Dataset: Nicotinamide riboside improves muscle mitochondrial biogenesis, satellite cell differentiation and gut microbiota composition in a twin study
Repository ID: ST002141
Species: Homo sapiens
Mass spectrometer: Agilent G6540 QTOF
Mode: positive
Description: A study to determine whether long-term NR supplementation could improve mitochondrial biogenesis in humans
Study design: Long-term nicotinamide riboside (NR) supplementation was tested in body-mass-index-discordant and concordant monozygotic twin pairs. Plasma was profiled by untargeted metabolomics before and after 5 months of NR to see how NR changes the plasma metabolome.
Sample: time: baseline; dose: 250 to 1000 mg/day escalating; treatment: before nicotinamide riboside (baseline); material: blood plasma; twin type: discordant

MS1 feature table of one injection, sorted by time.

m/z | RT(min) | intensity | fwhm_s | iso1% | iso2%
193.974 | 9.13 | 6.4e2 | 17 | - | -
279.159 | 9.14 | 7.4e2 | 4 | - | -
437.350 | 9.14 | 6.9e2 | 7 | - | -
123.055 | 9.14 | 5.9e2 | 4 | - | -
380.336 | 9.14 | 5.6e2 | 21 | - | -
243.287 | 9.17 | 5.2e2 | 3 | - | -
203.066 | 9.18 | 8.1e2 | 5 | - | -
452.394 | 9.18 | 6.3e2 | 14 | - | -
237.233 | 9.18 | 5.7e2 | 20 | - | -
222.113 | 9.19 | 1.0e3 | 16 | - | -
255.943 | 9.19 | 4.1e2 | 14 | - | -
288.290 | 9.20 | 1.1e3 | 35 | - | -
195.186 | 9.20 | 6.2e2 | 10 | - | -
162.126 | 9.20 | 3.9e2 | 7 | - | -
226.159 | 9.21 | 5.2e2 | 25 | - | -
112.039 | 9.22 | 5.4e2 | 9 | - | -
565.569 | 9.23 | 4.6e2 | 5 | - | -
122.055 | 9.24 | 7.8e2 | 7 | - | -
468.389 | 9.24 | 7.5e2 | 12 | - | -
675.680 | 9.24 | 4.0e2 | 6 | - | -
212.145 | 9.25 | 6.2e2 | 6 | - | -
145.985 | 9.25 | 6.1e2 | 7 | - | -
152.947 | 9.26 | 4.5e2 | 4 | - | -
136.931 | 9.26 | 3.8e2 | 6 | - | -
223.218 | 9.26 | 3.7e2 | 5 | - | -
284.295 | 9.27 | 5.6e2 | 7 | - | -
239.150 | 9.27 | 4.5e2 | 10 | - | -
229.197 | 9.27 | 3.9e2 | 8 | - | -
166.122 | 9.28 | 4.9e2 | 23 | - | -
214.253 | 9.29 | 5.4e2 | 6 | - | -
157.169 | 9.29 | 4.5e2 | 10 | - | -
358.370 | 9.29 | 4.1e2 | 4 | - | -
527.434 | 9.29 | 4.0e2 | 6 | - | -
208.134 | 9.30 | 8.1e2 | 10 | - | -
239.082 | 9.30 | 6.2e2 | 12 | - | -
385.352 | 9.30 | 3.8e2 | 11 | - | -
182.138 | 9.31 | 3.8e2 | 4 | - | -
243.287 | 9.32 | 4.6e2 | 7 | - | -
168.122 | 9.33 | 7.7e2 | 13 | - | -
227.174 | 9.33 | 5.6e2 | 20 | - | -
393.290 | 9.33 | 4.3e2 | 18 | - | -
225.130 | 9.34 | 6.6e2 | 10 | - | -
556.443 | 9.34 | 5.2e2 | 8 | - | -
924.011 | 9.34 | 3.8e2 | 11 | - | -
316.321 | 9.35 | 6.2e2 | 13 | - | -
452.396 | 9.35 | 5.6e2 | 5 | - | -
203.064 | 9.35 | 4.5e2 | 5 | - | -
413.265 | 9.36 | 4.3e2 | 20 | - | -
235.093 | 9.37 | 6.5e2 | 24 | - | -
148.112 | 9.37 | 4.4e2 | 8 | - | -
211.005 | 9.37 | 4.1e2 | 6 | - | -
600.467 | 9.37 | 3.9e2 | 9 | - | -
614.484 | 9.38 | 6.0e2 | 15 | - | -
483.405 | 9.39 | 4.0e2 | 5 | - | -
336.325 | 9.40 | 9.2e2 | 21 | - | -
141.102 | 9.40 | 4.8e2 | 4 | - | -
90.935 | 9.41 | 4.5e2 | 15 | - | -
222.113 | 9.42 | 1.1e3 | 32 | - | -
377.325 | 9.43 | 4.3e2 | 8 | - | -
272.233 | 9.44 | 4.3e2 | 23 | - | -
325.204 | 9.45 | 4.0e2 | 7 | - | -
142.096 | 9.46 | 9.5e2 | 6 | - | -
565.567 | 9.46 | 5.3e2 | 5 | - | -
354.337 | 9.46 | 4.2e2 | 5 | - | -
145.076 | 9.47 | 6.9e2 | 16 | - | -
346.008 | 9.47 | 4.8e2 | 6 | - | -
380.339 | 9.48 | 5.3e2 | 5 | - | -
556.438 | 9.48 | 4.3e2 | 6 | - | -
212.146 | 9.49 | 7.0e2 | 6 | - | -
203.064 | 9.49 | 6.1e2 | 6 | - | -
227.174 | 9.50 | 5.8e2 | 14 | - | -
393.288 | 9.50 | 5.5e2 | 6 | - | -
675.676 | 9.50 | 4.6e2 | 53 | - | -
123.055 | 9.50 | 4.2e2 | 7 | - | -
223.216 | 9.50 | 3.9e2 | 4 | - | -
336.321 | 9.51 | 6.0e2 | 12 | - | -
289.289 | 9.51 | 4.2e2 | 4 | - | -
162.126 | 9.52 | 4.4e2 | 10 | - | -
385.351 | 9.52 | 4.4e2 | 6 | - | -
340.349 | 9.52 | 4.3e2 | 4 | - | -
364.338 | 9.53 | 5.1e2 | 6 | - | -
350.326 | 9.54 | 6.3e2 | 29 | - | -
279.160 | 9.54 | 4.0e2 | 5 | - | -
209.137 | 9.55 | 4.0e2 | 9 | - | -
146.079 | 9.56 | 4.5e2 | 5 | - | -
251.188 | 9.56 | 3.8e2 | 7 | - | -
143.118 | 9.57 | 5.2e2 | 7 | - | -
177.959 | 9.57 | 4.7e2 | 10 | - | -
325.200 | 9.57 | 4.6e2 | 9 | - | -
226.158 | 9.58 | 5.6e2 | 9 | - | -
395.167 | 9.58 | 5.2e2 | 12 | - | -
565.564 | 9.58 | 4.4e2 | 6 | - | -
139.051 | 9.58 | 4.4e2 | 9 | - | -
199.143 | 9.58 | 4.1e2 | 5 | - | -
556.443 | 9.59 | 3.9e2 | 14 | - | -
413.266 | 9.60 | 4.6e2 | 15 | - | -
468.391 | 9.62 | 5.9e2 | 10 | - | -
439.381 | 9.62 | 3.8e2 | 23 | - | -
336.325 | 9.63 | 7.9e2 | 7 | - | -
211.087 | 9.63 | 5.0e2 | 6 | - | -
358.369 | 9.63 | 4.7e2 | 35 | - | -
193.929 | 9.64 | 4.7e2 | 39 | - | -
123.055 | 9.65 | 4.8e2 | 8 | - | -
284.295 | 9.65 | 4.6e2 | 24 | - | -
110.059 | 9.65 | 4.2e2 | 6 | - | -
166.121 | 9.65 | 4.0e2 | 7 | - | -
84.959 | 9.65 | 4.0e2 | 10 | - | -
243.287 | 9.65 | 3.8e2 | 13 | - | -
218.984 | 9.66 | 4.8e2 | 21 | - | -
483.408 | 9.66 | 3.9e2 | 7 | - | -
182.985 | 9.68 | 1.3e3 | 40 | - | -
279.158 | 9.69 | 4.5e2 | 6 | - | -
372.346 | 9.69 | 3.8e2 | 9 | - | -
336.320 | 9.74 | 5.2e2 | 7 | - | -
393.290 | 9.74 | 5.2e2 | 13 | - | -
708.505 | 9.74 | 4.7e2 | 6 | - | -
310.310 | 9.75 | 7.5e2 | 30 | - | -
496.423 | 9.75 | 4.8e2 | 10 | - | -
150.110 | 9.75 | 4.1e2 | 7 | - | -
266.222 | 9.77 | 4.4e2 | 15 | - | -
452.395 | 9.78 | 6.1e2 | 11 | - | -
112.039 | 9.78 | 5.9e2 | 26 | - | -
90.935 | 9.78 | 4.6e2 | 8 | - | -
239.147 | 9.78 | 4.0e2 | 8 | - | -
123.084 | 9.79 | 7.5e2 | 10 | - | -
177.956 | 9.80 | 5.6e2 | 7 | - | -
235.094 | 9.80 | 4.8e2 | 6 | - | -
229.199 | 9.80 | 4.6e2 | 4 | - | -
227.174 | 9.82 | 5.4e2 | 5 | - | -
272.234 | 9.82 | 4.5e2 | 4 | - | -
273.255 | 9.82 | 4.1e2 | 6 | - | -
172.956 | 9.83 | 5.7e2 | 21 | - | -
244.192 | 9.84 | 1.1e3 | 32 | - | -
395.358 | 9.84 | 4.3e2 | 19 | - | -
212.144 | 9.84 | 4.1e2 | 2 | - | -
393.287 | 9.84 | 3.8e2 | 3 | - | -
325.202 | 9.85 | 4.2e2 | 7 | - | -
199.129 | 9.86 | 5.1e2 | 7 | - | -
350.322 | 9.86 | 4.3e2 | 4 | - | -
124.086 | 9.87 | 1.5e3 | 4 | - | -
340.353 | 9.87 | 5.4e2 | 31 | - | -
614.481 | 9.88 | 6.1e2 | 5 | - | -
316.319 | 9.88 | 4.5e2 | 18 | - | -
243.286 | 9.88 | 4.3e2 | 4 | - | -
166.122 | 9.88 | 4.2e2 | 4 | - | -
394.165 | 9.89 | 1.2e3 | 81 | - | -
225.132 | 9.89 | 7.8e2 | 30 | - | -
336.324 | 9.90 | 7.1e2 | 15 | - | -
227.176 | 9.90 | 5.8e2 | 5 | - | -
212.147 | 9.91 | 6.3e2 | 9 | - | -
111.055 | 9.91 | 5.9e2 | 24 | - | -
275.933 | 9.94 | 5.2e2 | 4 | - | -
209.139 | 9.95 | 4.8e2 | 9 | - | -
256.173 | 9.95 | 4.3e2 | 7 | - | -
273.253 | 9.95 | 4.1e2 | 6 | - | -
279.160 | 9.96 | 5.8e2 | 18 | - | -
146.080 | 9.97 | 4.1e2 | 13 | - | -
199.136 | 9.98 | 7.0e2 | 6 | - | -
452.396 | 9.98 | 5.1e2 | 8 | - | -
496.424 | 9.99 | 5.2e2 | 7 | - | -
229.199 | 9.99 | 4.4e2 | 15 | - | -
364.341 | 9.99 | 3.9e2 | 9 | - | -
346.008 | 9.99 | 3.8e2 | 8 | - | -
239.149 | 10.00 | 5.6e2 | 9 | - | -
90.935 | 10.01 | 4.8e2 | 8 | - | -
428.337 | 10.02 | 4.8e2 | 26 | - | -
147.055 | 10.02 | 3.9e2 | 23 | - | -
208.134 | 10.03 | 6.2e2 | 13 | - | -
223.155 | 10.04 | 6.4e2 | 13 | - | -
350.327 | 10.04 | 3.7e2 | 3 | - | -
437.345 | 10.06 | 8.7e2 | 18 | - | -
103.050 | 10.07 | 6.3e2 | 5 | - | -
496.418 | 10.08 | 3.8e2 | 4 | - | -
556.440 | 10.08 | 3.7e2 | 4 | - | -
212.149 | 10.09 | 8.9e2 | 7 | - | -
143.118 | 10.09 | 5.5e2 | 15 | - | -
226.158 | 10.09 | 4.9e2 | 10 | - | -
346.010 | 10.10 | 5.4e2 | 9 | - | -
112.039 | 10.10 | 5.3e2 | 18 | - | -
272.231 | 10.10 | 4.9e2 | 2 | - | -
123.085 | 10.11 | 6.9e2 | 15 | - | -
179.127 | 10.11 | 4.9e2 | 15 | - | -
166.122 | 10.11 | 4.9e2 | 19 | - | -
325.202 | 10.11 | 4.4e2 | 6 | - | -
350.324 | 10.11 | 4.1e2 | 3 | - | -
312.363 | 10.12 | 6.3e2 | 50 | - | -
226.181 | 10.12 | 4.8e2 | 4 | - | -
132.102 | 10.13 | 1.3e3 | 6 | - | -
90.935 | 10.13 | 6.7e2 | 2 | - | -
123.055 | 10.13 | 4.9e2 | 8 | - | -
218.983 | 10.13 | 4.8e2 | 16 | - | -
496.420 | 10.14 | 6.2e2 | 7 | - | -
340.348 | 10.15 | 5.4e2 | 11 | - | -
284.294 | 10.15 | 4.0e2 | 6 | - | -
540.449 | 10.15 | 3.7e2 | 5 | - | -
295.211 | 10.16 | 5.4e2 | 10 | - | -
364.343 | 10.17 | 4.0e2 | 5 | - | -
119.090 | 10.18 | 1.4e3 | 10 | - | -
237.233 | 10.18 | 6.5e2 | 9 | - | -
172.956 | 10.18 | 6.4e2 | 8 | - | -
322.286 | 10.18 | 5.7e2 | 11 | - | -
182.137 | 10.18 | 4.8e2 | 16 | - | -
114.091 | 10.19 | 5.0e2 | 12 | - | -
193.930 | 10.19 | 4.7e2 | 14 | - | -
196.151 | 10.19 | 4.6e2 | 3 | - | -
149.023 | 10.20 | 1.1e3 | 12 | - | -
196.126 | 10.20 | 7.1e2 | 6 | - | -
658.509 | 10.20 | 3.7e2 | 14 | - | -
212.149 | 10.21 | 1.1e3 | 35 | - | -
276.198 | 10.21 | 6.4e2 | 11 | - | -
239.082 | 10.22 | 5.7e2 | 21 | - | -
350.322 | 10.22 | 5.6e2 | 7 | - | -
89.060 | 10.22 | 3.9e2 | 12 | - | -
199.130 | 10.24 | 4.5e2 | 10 | - | -
312.237 | 10.24 | 3.9e2 | 7 | - | -
223.118 | 10.24 | 3.8e2 | 8 | - | -
129.102 | 10.26 | 4.9e2 | 13 | - | -
273.253 | 10.28 | 5.4e2 | 16 | - | -
512.411 | 10.28 | 3.8e2 | 7 | - | -
179.130 | 10.29 | 5.4e2 | 2 | - | -
428.379 | 10.29 | 4.6e2 | 2 | - | -
103.050 | 10.29 | 4.6e2 | 7 | - | -
123.055 | 10.29 | 4.6e2 | 5 | - | -
225.132 | 10.31 | 8.2e2 | 12 | - | -
279.160 | 10.31 | 6.6e2 | 16 | - | -
237.233 | 10.32 | 6.7e2 | 3 | - | -
196.154 | 10.32 | 6.2e2 | 4 | - | -
227.174 | 10.33 | 5.9e2 | 7 | - | -
124.040 | 10.33 | 5.4e2 | 12 | - | -
369.385 | 10.33 | 4.1e2 | 10 | - | -
139.049 | 10.34 | 4.2e2 | 4 | - | -
196.127 | 10.35 | 4.9e2 | 6 | - | -
214.253 | 10.35 | 4.4e2 | 6 | - | -
340.347 | 10.36 | 4.6e2 | 3 | - | -
128.082 | 10.36 | 4.3e2 | 9 | - | -
226.159 | 10.37 | 5.0e2 | 5 | - | -
316.323 | 10.38 | 7.7e2 | 7 | - | -
109.076 | 10.39 | 1.4e3 | 8 | - | -
155.081 | 10.39 | 4.5e2 | 16 | - | -
408.369 | 10.39 | 4.4e2 | 16 | - | -
243.287 | 10.39 | 4.2e2 | 8 | - | -
256.176 | 10.40 | 8.8e2 | 4 | - | -
195.185 | 10.41 | 7.5e2 | 5 | - | -
393.291 | 10.41 | 5.2e2 | 9 | - | -
281.197 | 10.41 | 4.6e2 | 8 | - | -
161.070 | 10.41 | 4.0e2 | 7 | - | -
234.955 | 10.41 | 3.7e2 | 7 | - | -
234.999 | 10.42 | 4.3e2 | 3 | - | -
166.121 | 10.42 | 4.2e2 | 5 | - | -
422.330 | 10.43 | 5.6e2 | 20 | - | -
157.133 | 10.44 | 4.2e2 | 21 | - | -
209.138 | 10.45 | 1.0e3 | 12 | - | -
139.123 | 10.46 | 8.7e2 | 6 | - | -
239.082 | 10.46 | 4.5e2 | 12 | - | -
196.152 | 10.46 | 4.2e2 | 6 | - | -
139.049 | 10.47 | 4.2e2 | 10 | - | -
358.371 | 10.47 | 4.0e2 | 4 | - | -
145.985 | 10.48 | 6.1e2 | 6 | - | -
322.286 | 10.48 | 4.6e2 | 15 | - | -
251.185 | 10.50 | 1.1e3 | 23 | - | -
239.149 | 10.50 | 8.1e2 | 23 | - | -
196.127 | 10.50 | 6.8e2 | 20 | - | -
438.375 | 10.50 | 6.2e2 | 9 | - | -
428.335 | 10.50 | 4.7e2 | 4 | - | -
124.040 | 10.50 | 4.5e2 | 6 | - | -
141.066 | 10.50 | 4.4e2 | 19 | - | -
437.346 | 10.51 | 8.6e2 | 20 | - | -
146.081 | 10.51 | 7.3e2 | 5 | - | -
210.166 | 10.51 | 3.9e2 | 13 | - | -
369.386 | 10.51 | 3.8e2 | 4 | - | -
222.113 | 10.52 | 1.3e3 | 27 | - | -
237.170 | 10.52 | 1.1e3 | 19 | - | -
123.055 | 10.52 | 4.9e2 | 13 | - | -
384.402 | 10.53 | 7.3e2 | 21 | - | -
225.132 | 10.53 | 4.9e2 | 4 | - | -
227.173 | 10.53 | 4.8e2 | 9 | - | -
172.955 | 10.53 | 4.3e2 | 7 | - | -
244.191 | 10.54 | 9.8e2 | 19 | - | -
123.083 | 10.54 | 7.4e2 | 20 | - | -
309.227 | 10.56 | 9.5e2 | 18 | - | -
218.985 | 10.56 | 3.8e2 | 6 | - | -
435.321 | 10.57 | 1.1e3 | 21 | - | -
372.347 | 10.57 | 4.5e2 | 9 | - | -
152.118 | 10.58 | 1.2e3 | 23 | - | -
193.142 | 10.59 | 1.3e3 | 13 | - | -
295.212 | 10.59 | 9.8e2 | 24 | - | -
281.196 | 10.59 | 8.4e2 | 6 | - | -
117.091 | 10.59 | 4.1e2 | 8 | - | -
114.091 | 10.59 | 4.1e2 | 7 | - | -
196.152 | 10.61 | 5.6e2 | 6 | - | -
419.314 | 10.61 | 4.4e2 | 22 | - | -
392.288 | 10.62 | 2.3e3 | 101 | 20 | -
237.170 | 10.62 | 1.2e3 | 12 | - | -
142.097 | 10.62 | 8.9e2 | 6 | - | -
225.131 | 10.62 | 5.4e2 | 9 | - | -
240.182 | 10.62 | 5.0e2 | 6 | - | -
325.202 | 10.63 | 6.3e2 | 14 | - | -
358.367 | 10.63 | 5.6e2 | 13 | - | -
133.082 | 10.63 | 3.7e2 | 6 | - | -
169.097 | 10.64 | 4.8e2 | 5 | - | -
372.274 | 10.64 | 4.1e2 | 5 | - | -
383.399 | 10.65 | 2.3e3 | 114 | - | -
168.123 | 10.65 | 1.4e3 | 34 | - | -
139.049 | 10.65 | 4.9e2 | 10 | - | -
658.510 | 10.65 | 4.3e2 | 7 | - | -
112.039 | 10.66 | 1.0e3 | 3 | - | -
223.154 | 10.66 | 9.2e2 | 27 | - | -
89.059 | 10.66 | 4.1e2 | 8 | - | -
239.150 | 10.67 | 1.0e3 | 8 | - | -
150.112 | 10.67 | 7.9e2 | 4 | - | -
124.039 | 10.67 | 5.7e2 | 6 | - | -
428.336 | 10.67 | 5.6e2 | 6 | - | -
237.231 | 10.67 | 5.3e2 | 13 | - | -
267.181 | 10.67 | 4.8e2 | 4 | - | -
123.055 | 10.67 | 4.7e2 | 5 | - | -
177.957 | 10.67 | 4.2e2 | 2 | - | -
284.203 | 10.67 | 3.9e2 | 4 | - | -
707.491 | 10.68 | 8.3e2 | 4 | - | -
199.131 | 10.68 | 5.9e2 | 6 | - | -
708.509 | 10.69 | 2.2e3 | 5 | 41 | 19
129.102 | 10.69 | 6.7e2 | 7 | - | -
369.384 | 10.69 | 4.2e2 | 9 | - | -
780.635 | 10.70 | 6.6e2 | 7 | 56 | -
694.496 | 10.70 | 5.4e2 | 3 | - | -
229.200 | 10.70 | 5.4e2 | 14 | - | -
538.537 | 10.71 | 1.3e3 | 5 | - | -
563.468 | 10.71 | 6.1e2 | 5 | - | -
768.636 | 10.72 | 6.0e2 | 7 | - | -
211.087 | 10.72 | 4.9e2 | 7 | - | -
513.419 | 10.72 | 4.0e2 | 7 | - | -
698.587 | 10.72 | 3.9e2 | 4 | - | -
714.586 | 10.72 | 3.8e2 | 6 | - | -
794.652 | 10.72 | 3.7e2 | 6 | - | -
141.958 | 10.73 | 1.1e3 | 5 | - | -
111.055 | 10.73 | 6.8e2 | 5 | - | -
593.598 | 10.73 | 5.8e2 | 6 | - | -
550.627 | 10.73 | 5.0e2 | 7 | - | -
728.606 | 10.73 | 4.3e2 | 6 | - | -
497.426 | 10.73 | 4.0e2 | 6 | - | -
522.595 | 10.74 | 8.2e2 | 4 | - | -
179.128 | 10.74 | 6.6e2 | 15 | - | -
742.614 | 10.74 | 4.9e2 | 5 | - | -
165.111 | 10.75 | 6.5e2 | 17 | - | -
234.999 | 10.75 | 5.4e2 | 6 | - | -
508.544 | 10.75 | 4.7e2 | 10 | - | -
161.071 | 10.75 | 4.0e2 | 5 | - | -
114.091 | 10.75 | 3.8e2 | 4 | - | -
322.286 | 10.75 | 3.8e2 | 4 | - | -
225.132 | 10.76 | 5.3e2 | 6 | - | -
333.298 | 10.77 | 4.9e2 | 5 | - | -
172.956 | 10.78 | 7.6e2 | 6 | - | -
381.337 | 10.79 | 5.6e2 | 4 | - | -
541.448 | 10.79 | 4.1e2 | 5 | - | -
257.224 | 10.81 | 6.3e2 | 4 | - | -
143.117 | 10.81 | 4.1e2 | 4 | - | -
282.279 | 10.82 | 6.0e2 | 10 | - | -
124.039 | 10.82 | 5.3e2 | 4 | - | -
112.040 | 10.83 | 8.0e2 | 4 | - | -
924.012 | 10.83 | 4.1e2 | 12 | - | -
372.276 | 10.83 | 3.9e2 | 11 | - | -
340.351 | 10.85 | 8.2e2 | 7 | - | -
768.706 | 10.85 | 4.8e2 | 9 | - | -
380.336 | 10.86 | 1.3e3 | 10 | - | -
700.625 | 10.86 | 9.6e2 | 7 | - | -
834.751 | 10.86 | 5.9e2 | 9 | - | -
820.738 | 10.86 | 5.0e2 | 9 | - | -
796.732 | 10.86 | 4.4e2 | 9 | - | -
683.599 | 10.87 | 6.2e2 | 9 | 65 | -
193.142 | 10.87 | 5.7e2 | 4 | - | -
794.721 | 10.87 | 5.5e2 | 7 | 45 | -
227.176 | 10.87 | 5.5e2 | 6 | - | -
834.758 | 10.87 | 5.2e2 | 6 | - | -
337.326 | 10.87 | 4.9e2 | 9 | - | -
213.145 | 10.87 | 4.6e2 | 4 | - | -
902.814 | 10.88 | 7.7e2 | 6 | 64 | -
848.767 | 10.88 | 5.4e2 | 10 | - | -
808.738 | 10.88 | 4.0e2 | 9 | - | -
822.750 | 10.89 | 6.0e2 | 7 | 62 | -
702.532 | 10.89 | 5.0e2 | 9 | - | -
214.180 | 10.90 | 4.3e2 | 4 | - | -
615.492 | 10.91 | 6.2e2 | 5 | - | -
824.765 | 10.91 | 5.3e2 | 8 | 55 | -
199.129 | 10.91 | 4.4e2 | 6 | - | -
309.298 | 10.91 | 4.2e2 | 10 | - | -
223.988 | 10.92 | 6.1e2 | 8 | - | -
277.198 | 10.92 | 3.9e2 | 10 | - | -
340.349 | 10.93 | 8.9e2 | 7 | - | -
123.055 | 10.93 | 5.8e2 | 27 | - | -
137.070 | 10.95 | 7.0e2 | 9 | - | -
392.286 | 10.95 | 5.0e2 | 9 | - | -
350.292 | 10.96 | 5.3e2 | 7 | - | -
252.125 | 10.96 | 4.0e2 | 4 | - | -
234.096 | 10.97 | 4.8e2 | 9 | - | -
309.300 | 10.98 | 4.6e2 | 4 | - | -
125.070 | 10.98 | 4.2e2 | 2 | - | -
606.391 | 10.99 | 6.9e2 | 9 | - | -
349.293 | 10.99 | 4.5e2 | 11 | - | -
218.078 | 11.00 | 5.8e2 | 12 | - | -
659.514 | 11.00 | 4.9e2 | 5 | - | -
172.097 | 11.00 | 4.8e2 | 4 | - | -
